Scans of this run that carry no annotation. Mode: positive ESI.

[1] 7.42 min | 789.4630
198.973	999
789.466	898
184.073	296
216.985	176
573.483	135
787.600	123
437.197	68
323.191	60
511.244	59
199.980	49
217.985	49
617.544	44
489.266	43
195.007	42
619.585	41
571.460	34
137.097	33
301.207	31
205.190	30
509.228	30
668.970	30
339.106	29
471.238	29
494.288	28
227.098	28
493.206	28
222.230	25
519.302	24

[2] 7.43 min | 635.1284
635.130	999
300.063	125
223.066	105
357.068	84
301.058	80
358.066	75
355.073	64
225.058	50
224.063	46
299.060	43
356.074	36
227.048	36
228.039	36
169.051	35
373.084	34
362.030	33
301.084	32
98.059	28
168.056	28
285.029	28
184.072	26
288.998	25
286.005	25
184.889	24
359.068	24
495.417	24
268.995	21
193.113	21

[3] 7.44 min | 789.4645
198.974	999
789.465	790
184.073	461
216.984	199
573.487	184
176.990	138
511.239	126
323.193	114
195.005	95
313.270	68
771.461	61
617.533	61
324.198	54
124.933	39
438.207	38
175.100	35
109.099	35
199.975	35
301.209	35
239.238	33
278.974	33
787.595	32
787.380	31
272.171	30
533.245	30
535.234	30
415.213	29
456.006	29

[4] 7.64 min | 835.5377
575.501	999
576.508	318
573.485	174
239.236	156
355.068	121
239.096	96
574.492	86
357.065	83
263.243	70
225.044	68
299.063	66
313.274	66
184.072	57
261.221	56
221.225	50
133.102	49
430.089	48
577.511	42
356.068	35
415.035	34
431.076	34
221.086	34
358.062	32
375.087	32
245.225	32
95.086	31
186.140	30
503.102	30

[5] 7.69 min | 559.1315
559.131	999
357.068	121
301.059	112
223.064	88
225.046	87
287.008	79
227.041	78
299.061	66
226.044	62
300.063	50
358.068	50
224.064	48
356.068	46
285.011	43
355.069	41
286.010	37
302.060	35
359.067	24
305.017	23
288.007	16
375.081	16
303.060	15
228.040	14
373.104	14
283.045	13
268.996	13
303.019	13
361.024	12

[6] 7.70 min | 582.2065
299.063	999
355.071	427
167.055	408
223.063	371
300.064	346
225.042	340
301.057	320
285.012	194
344.981	137
356.069	135
359.027	116
371.102	107
281.049	100
360.030	99
239.095	88
283.033	88
168.059	87
345.979	84
415.038	82
417.030	82
303.021	74
286.010	74
346.973	71
416.032	61
149.045	58
224.063	57
240.098	56
302.059	55

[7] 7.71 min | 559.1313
559.132	999
301.059	108
357.068	104
225.048	98
223.064	77
227.042	75
299.062	72
287.008	69
300.061	54
285.009	53
224.065	53
358.067	47
356.069	45
226.046	45
286.010	39
302.060	37
355.070	28
288.010	24
305.018	19
228.043	18
303.019	17
373.100	15
359.064	14
167.056	14
268.998	14
361.025	14
283.044	13
375.080	12

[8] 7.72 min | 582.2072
299.062	999
225.043	499
167.056	482
355.068	436
223.062	301
300.064	297
285.011	245
301.057	225
239.094	201
356.073	200
359.029	195
281.053	194
344.977	187
357.065	182
224.066	158
415.045	158
371.099	157
168.056	140
286.003	113
373.076	109
169.055	108
226.042	87
147.066	81
360.037	81
287.005	69
348.964	68
361.020	59
283.044	57

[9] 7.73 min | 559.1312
559.130	999
301.060	226
223.064	199
227.039	157
299.066	156
357.070	151
225.047	150
300.063	119
226.051	84
287.003	67
224.063	59
356.074	57
286.011	56
302.059	54
285.008	54
355.076	51
303.022	47
283.049	46
358.074	46
228.049	40
281.055	39
303.063	38
305.018	36
304.025	32
288.012	32
359.068	31
209.016	30
99.046	25

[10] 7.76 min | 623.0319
540.007	999
623.034	844
477.988	339
558.016	326
393.970	239
475.995	185
455.989	153
415.969	152
331.954	129
413.980	123
351.962	103
541.005	86
457.982	70
204.973	63
373.960	63
333.949	59
289.946	57
329.959	56
290.932	55
559.024	55
311.948	55
352.945	45
353.958	44
248.977	41
245.936	36
287.947	36
416.969	35
478.988	34

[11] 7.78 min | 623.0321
540.006	999
623.031	954
477.989	435
558.017	316
393.972	253
475.992	236
415.973	175
455.986	172
331.955	126
541.014	115
413.977	113
351.960	104
289.943	85
457.980	70
291.938	63
353.956	52
125.991	45
373.963	45
309.948	44
290.925	44
287.951	42
311.950	36
333.952	36
349.965	35
391.976	35
270.982	35
329.956	34
416.956	33

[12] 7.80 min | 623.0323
540.007	999
623.032	852
477.989	397
558.015	301
475.994	232
455.989	227
393.970	210
331.955	142
415.971	142
413.976	122
541.008	116
289.944	92
351.962	91
457.986	71
291.938	68
333.950	56
559.023	56
353.958	52
269.937	46
287.949	44
309.954	43
247.931	42
329.961	41
125.991	41
352.942	37
494.008	36
391.978	36
373.964	35

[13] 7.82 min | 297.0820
283.030	999
266.999	488
284.031	273
225.042	260
281.051	226
265.019	156
285.027	108
267.998	99
226.043	63
268.996	59
266.021	55
282.049	49
227.026	46
248.992	39
247.010	31
229.002	29
207.028	26

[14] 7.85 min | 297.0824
283.029	999
266.999	340
284.029	318
225.043	240
285.027	166
268.001	163
265.021	158
281.052	81
282.052	59
227.031	52
226.041	41
268.993	39
247.009	30
136.074	26
253.202	26
286.027	25
250.992	25
238.115	22
133.063	21
158.000	21
290.954	21
232.998	21

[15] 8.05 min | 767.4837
195.003	999
184.073	320
595.470	100
573.489	61
767.485	49
574.492	36
146.983	35
196.008	34
596.477	29
185.077	23

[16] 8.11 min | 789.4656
184.074	999
198.973	401
573.485	242
789.466	214
185.074	148
574.496	138
500.315	51
195.003	49
216.981	47
186.076	46
509.247	45
311.256	42
575.476	36
109.103	34
277.106	32
277.256	32
265.099	32
313.278	30
745.472	30
595.470	30
118.086	29
136.078	29
139.080	29
618.549	29
163.144	28
213.098	28
487.245	28
269.163	27

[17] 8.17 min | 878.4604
305.981	999
574.494	178
306.982	133
573.488	130
878.455	124
575.499	91
264.924	63
132.102	53
307.966	46
576.511	43
184.067	42
421.176	38
138.022	37
337.269	37
161.139	34
303.987	34
864.491	32
400.982	32
559.318	32
447.317	31
104.105	31
775.353	31
146.983	30
325.985	30
355.059	29
605.544	29
319.184	28
206.062	28

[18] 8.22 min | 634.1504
634.151	999
357.068	163
358.068	105
287.008	92
223.064	87
301.059	85
225.059	76
356.070	75
300.061	69
361.025	64
224.063	62
302.060	58
359.066	55
299.063	54
285.008	53
286.010	48
227.040	47
288.008	44
355.070	42
362.025	41
226.045	34
167.055	34
373.098	32
228.041	25
359.028	23
360.028	22
303.053	21
363.027	20

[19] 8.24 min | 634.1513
634.149	999
167.055	286
357.068	226
301.059	201
225.051	160
358.063	160
356.070	151
420.997	148
169.051	145
302.057	145
418.994	127
287.005	116
300.059	113
226.044	113
223.063	112
224.065	108
361.021	108
289.003	103
299.061	100
402.978	96
149.044	95
286.004	89
150.046	83
285.007	80
227.036	80
419.999	80
374.098	78
303.054	77

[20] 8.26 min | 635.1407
633.149	999
301.057	81
287.010	65
357.073	63
359.038	62
227.052	60
302.060	57
360.075	47
163.032	38
155.071	37
147.124	37
166.082	36
251.184	36
286.012	35
140.067	32
253.163	32
237.115	32
358.067	32
163.112	31
231.139	31
225.064	29
256.195	29
271.179	29
633.521	29

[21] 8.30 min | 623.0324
540.006	999
623.032	948
477.990	360
558.015	360
475.991	258
393.971	236
455.986	226
331.953	208
413.977	153
541.012	135
415.972	122
351.962	113
204.975	79
289.945	77
287.945	74
457.984	67
353.951	66
290.922	59
478.992	56
269.938	49
559.021	47
352.946	47
416.965	47
395.967	45
411.984	45
373.965	40
291.940	38
309.952	37

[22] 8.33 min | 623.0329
540.006	999
623.032	979
558.016	373
477.988	326
455.987	285
393.970	231
475.992	191
541.006	148
331.954	142
415.971	126
413.975	102
351.960	72
289.943	71
478.985	59
287.946	48
457.985	44
291.935	44
269.935	39
125.991	37
290.006	37
559.022	36

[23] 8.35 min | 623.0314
540.006	999
623.033	834
477.989	438
558.013	322
393.970	232
475.992	213
455.989	165
413.978	159
415.974	144
331.953	143
541.008	110
289.942	97
351.961	90
457.986	66
349.967	59
391.974	58
478.999	51
476.998	51
353.956	50
333.945	47
287.947	43
125.990	42
309.951	42
269.936	41
373.959	41
292.921	40
329.956	35
495.996	35

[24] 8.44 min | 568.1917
237.079	999
299.061	892
223.063	336
355.069	325
285.010	275
225.043	261
238.080	207
300.062	191
356.069	158
359.029	124
281.050	117
167.056	115
301.060	115
239.079	105
303.018	87
357.068	74
224.063	72
344.976	68
286.011	65
415.038	61
226.044	59
287.009	50
371.102	50
266.998	49
149.044	36
227.040	36
311.101	34
345.977	34

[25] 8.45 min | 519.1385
299.061	999
167.056	503
225.043	253
300.063	249
344.977	182
281.050	148
283.031	116
149.044	115
301.061	112
239.096	105
359.027	89
223.064	88
345.976	61
415.039	57
168.055	55
346.976	43
326.967	42
226.043	39
169.052	38
284.030	35
360.030	34
221.086	32
285.026	31
282.048	27
361.027	25
341.019	24
266.998	21

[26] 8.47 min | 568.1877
237.080	999
299.062	973
223.063	586
300.063	429
355.068	415
225.043	412
167.054	336
238.081	315
285.011	270
301.057	218
310.313	204
281.049	182
344.977	176
356.072	138
359.025	107
415.036	107
282.276	105
226.047	96
360.038	95
181.075	92
283.283	88
361.027	88
239.073	84
224.066	80
255.110	75
303.018	75
153.054	65
297.078	65

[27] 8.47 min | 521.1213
299.061	999
225.043	818
223.063	432
167.054	330
300.061	291
226.043	163
344.976	159
301.058	131
281.051	120
149.045	105
227.038	94
283.031	69
359.030	67
418.996	64
207.031	59
239.099	59
282.051	53
168.055	50
419.996	50
345.979	44
415.036	43
224.065	41
169.053	39
285.010	30
402.966	30
326.959	30
346.976	29
341.022	26

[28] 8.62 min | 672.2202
361.026	999
359.028	649
360.029	582
167.055	442
239.095	372
225.042	357
362.027	330
240.096	206
241.092	201
357.069	200
226.043	187
285.011	181
227.040	178
299.061	164
287.007	163
431.087	158
343.013	153
301.059	151
355.071	147
575.503	134
168.056	127
169.052	112
286.010	110
363.024	109
356.071	103
341.019	103
300.061	103
149.044	96

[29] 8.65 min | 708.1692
708.169	999
357.068	152
301.060	101
358.069	96
361.025	90
356.070	86
299.061	75
223.063	70
355.069	66
300.063	60
225.057	51
287.007	49
360.028	48
285.009	44
224.064	43
362.025	41
167.057	41
286.011	41
359.064	38
302.060	38
359.028	38
431.086	36
373.099	32
227.040	26
374.095	25
226.044	25
432.088	24
305.016	21

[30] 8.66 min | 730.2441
167.055	999
239.095	956
299.062	562
355.070	483
359.027	479
534.966	477
575.501	280
371.102	277
225.044	276
418.997	273
356.069	266
240.093	256
535.972	241
149.043	235
360.028	230
285.011	221
223.065	212
536.975	207
281.053	181
300.064	178
195.002	176
361.025	174
573.484	171
553.987	158
169.058	153
168.057	145
357.071	140
373.078	139

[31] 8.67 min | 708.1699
708.168	999
357.069	209
356.073	153
358.071	135
301.058	135
359.027	131
299.073	126
225.060	118
362.026	117
300.064	102
224.060	80
361.026	79
355.068	78
227.042	76
287.009	70
285.011	69
303.019	66
430.087	65
433.084	62
223.059	61
167.059	60
363.023	55
359.060	51
360.029	47
373.095	44
288.006	43
431.089	42
374.102	37

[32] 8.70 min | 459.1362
237.080	999
238.080	255
167.055	227
223.063	185
239.093	157
300.060	131
299.062	105
225.080	94
149.046	89
399.331	85
285.007	79
104.074	78
359.023	74
229.124	70
95.081	68
182.125	67
159.123	66
219.136	66
147.067	65
163.062	64
285.040	61
156.996	58
169.032	57
267.033	55
168.050	54
241.044	54
174.075	53
181.073	53

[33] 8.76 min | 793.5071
793.506	999
335.254	85
573.490	83
519.290	68
481.276	58
575.500	48
184.071	47
535.325	43
336.260	41
681.382	34
198.974	28
574.488	25
337.271	23
314.238	21
313.275	21
482.270	20
576.500	19
497.315	17
313.237	16
175.150	15
355.070	15
161.130	14
107.083	14
263.230	12
520.298	12
264.243	12
790.469	12
225.047	12

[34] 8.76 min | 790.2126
573.487	999
184.072	586
335.255	385
198.975	352
574.483	302
575.498	265
201.112	220
313.239	216
129.053	181
109.104	163
401.221	160
787.604	148
155.009	140
263.233	140
311.254	129
337.272	122
123.118	116
788.594	113
177.130	108
285.004	106
355.070	102
513.337	99
101.058	95
147.062	85
314.243	84
481.276	84
167.055	76
514.348	75

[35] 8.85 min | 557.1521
557.151	999
301.058	210
299.060	194
225.054	135
223.066	127
357.072	117
287.002	116
356.071	116
361.024	98
227.041	94
228.059	80
300.065	80
283.043	76
226.054	72
285.004	72
355.071	72
358.069	64
239.093	62
224.066	59
342.008	56
286.011	56
167.052	55
305.012	55
227.019	49
168.048	47
359.069	46
95.088	41
179.074	40

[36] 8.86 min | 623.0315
540.007	999
623.032	812
477.989	300
558.017	267
393.971	246
475.996	207
455.985	154
415.969	131
331.954	128
413.976	117
541.008	116
351.958	98
457.981	84
287.945	59
269.936	53
289.944	50
353.957	49
291.939	45
478.983	44
411.983	44
333.955	42
391.973	41
373.963	39
290.926	39
395.967	39
620.119	39
559.021	37
602.019	37

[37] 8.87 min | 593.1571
299.062	999
285.009	782
355.070	735
239.095	520
225.043	346
167.055	328
418.996	263
303.021	225
356.071	224
300.062	219
223.064	186
286.010	185
267.000	158
357.068	114
281.051	114
240.097	101
344.976	90
149.044	89
287.008	89
221.084	82
301.059	76
373.082	70
419.996	64
268.979	60
304.022	57
168.056	56
400.985	54
420.993	53

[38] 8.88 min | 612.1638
299.061	999
223.064	711
225.043	585
355.070	548
300.061	269
356.071	203
285.010	154
301.059	150
281.051	126
224.063	107
226.043	91
357.066	84
227.037	71
297.082	64
373.081	57
303.022	53
167.055	53
359.027	36
374.080	36
239.092	34
286.007	34
267.000	31
207.034	28
283.034	26
371.103	23
282.052	23
287.007	23
298.084	23

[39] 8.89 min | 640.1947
299.060	999
237.078	932
355.071	841
359.027	352
285.010	346
225.044	343
223.062	306
356.069	250
239.094	177
303.022	177
357.065	140
281.052	140
238.082	132
167.055	112
300.060	109
373.077	108
224.064	96
266.999	95
286.007	81
301.059	68
371.105	63
297.079	62
360.027	62
283.031	56
361.028	51
181.069	49
341.014	49
287.009	48

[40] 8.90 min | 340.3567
340.356	999
102.094	116
116.111	65
139.114	53
136.081	53
228.233	51
125.132	50
97.063	48
284.294	45
161.100	44
150.134	41
266.263	39

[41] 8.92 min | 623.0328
540.007	999
623.033	851
558.017	408
477.989	389
475.993	337
455.985	280
393.972	225
415.972	170
413.975	154
541.006	115
331.952	112
351.962	86
287.949	77
289.943	76
457.984	69
559.017	63
333.952	63
395.966	58
353.958	52
416.958	52
168.000	50
478.983	50
247.932	47
349.969	45
204.972	44
493.997	42
269.933	42
311.949	40

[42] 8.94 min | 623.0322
540.006	999
623.032	875
477.988	371
558.017	332
475.993	277
393.969	220
413.974	191
455.988	185
331.952	145
351.962	114
541.009	112
415.973	109
289.944	79
478.993	67
291.937	62
457.985	56
290.928	49
204.972	48
559.024	47
416.962	45
411.986	45
287.949	41
353.952	40
269.937	39
395.962	37
311.949	34
333.952	34
125.989	33

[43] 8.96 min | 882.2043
167.056	999
239.094	522
594.932	479
595.933	361
683.006	350
608.986	320
612.952	315
299.061	309
596.930	300
609.983	288
149.044	284
684.995	244
670.956	227
225.044	201
168.055	199
597.933	183
478.962	181
300.062	181
669.957	171
610.982	169
684.004	168
241.096	154
419.996	145
418.994	145
591.256	136
535.970	130
668.957	128
575.505	126

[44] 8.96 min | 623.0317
540.006	999
623.031	920
477.989	377
558.017	270
475.992	231
393.972	201
455.987	186
415.973	154
413.976	135
331.955	118
351.959	98
353.957	80
289.944	75
541.010	75
395.968	60
457.990	53
287.947	50
290.930	48
125.991	45
559.015	43
267.942	41
291.939	39
269.934	36
391.977	36
247.933	35
274.932	33
371.968	33
349.965	32

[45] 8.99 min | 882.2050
167.055	999
239.094	514
594.935	381
608.988	310
683.013	282
683.997	280
225.046	266
595.941	263
299.059	247
418.995	195
669.957	185
169.058	171
668.955	167
168.058	160
596.927	157
609.987	157
460.942	154
610.984	145
181.068	142
789.079	139
305.980	122
611.986	121
344.970	120
612.948	118
534.972	116
240.103	113
132.104	111
149.049	110

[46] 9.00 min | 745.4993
299.062	999
300.062	563
167.055	539
301.060	482
359.029	458
239.095	391
360.028	366
361.026	293
225.043	251
281.051	172
417.035	153
415.037	149
355.070	145
344.976	145
416.037	143
149.045	141
240.096	132
241.093	126
356.070	124
226.044	109
345.978	100
302.060	98
168.056	96
357.069	95
346.975	90
285.011	88
227.040	86
283.049	73

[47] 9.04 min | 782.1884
782.187	999
357.068	261
355.069	194
184.074	158
299.061	157
301.059	151
356.070	148
361.026	136
223.064	127
300.062	125
358.067	114
359.029	110
360.029	84
225.058	83
287.006	70
285.011	70
373.097	66
431.084	57
362.023	55
359.065	51
372.100	49
167.054	46
226.046	45
371.101	44
302.061	42
224.062	42
286.012	40
432.083	40

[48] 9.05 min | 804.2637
355.071	999
359.031	729
299.062	596
167.056	575
300.065	419
301.066	369
225.041	292
356.067	277
285.007	264
371.101	252
223.068	248
360.024	215
357.075	213
149.047	201
239.097	187
361.025	171
184.075	164
226.041	159
373.080	159
429.100	155
445.122	131
281.052	126
430.103	115
467.103	115
227.044	111
362.046	109
575.493	109
297.079	108

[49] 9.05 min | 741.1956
299.061	999
359.029	530
167.055	438
239.095	367
225.042	272
300.063	239
355.070	236
415.036	201
360.029	175
301.061	155
281.050	148
344.977	136
149.044	119
573.492	114
341.020	108
429.090	101
285.009	98
361.024	96
240.095	96
226.045	75
416.036	75
168.056	59
241.092	51
417.036	47
430.090	47
221.085	46
169.053	45
345.979	45

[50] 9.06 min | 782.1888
184.074	999
782.186	305
356.068	216
357.069	199
299.061	181
358.071	162
355.068	159
360.027	109
361.023	104
301.060	99
167.057	83
287.007	82
285.009	81
431.085	80
223.062	77
359.030	66
224.068	65
225.052	64
300.068	62
185.074	62
373.085	56
359.066	52
303.058	48
362.022	48
432.085	47
168.061	46
283.056	46
302.061	45

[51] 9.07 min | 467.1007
467.103	999
223.066	21
300.061	21
361.019	18
326.979	17
167.054	17
226.043	16
362.031	15
149.043	14
343.010	13
95.084	12
175.147	12
207.037	12
225.033	12
301.185	11
262.145	11
227.036	10
363.016	10
155.089	10
179.142	9
310.302	9
452.387	9

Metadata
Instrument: maXis
Run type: blank
Method: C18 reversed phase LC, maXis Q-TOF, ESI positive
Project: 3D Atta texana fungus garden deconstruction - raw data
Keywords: Atta texana, Fungus-growing Atta texana
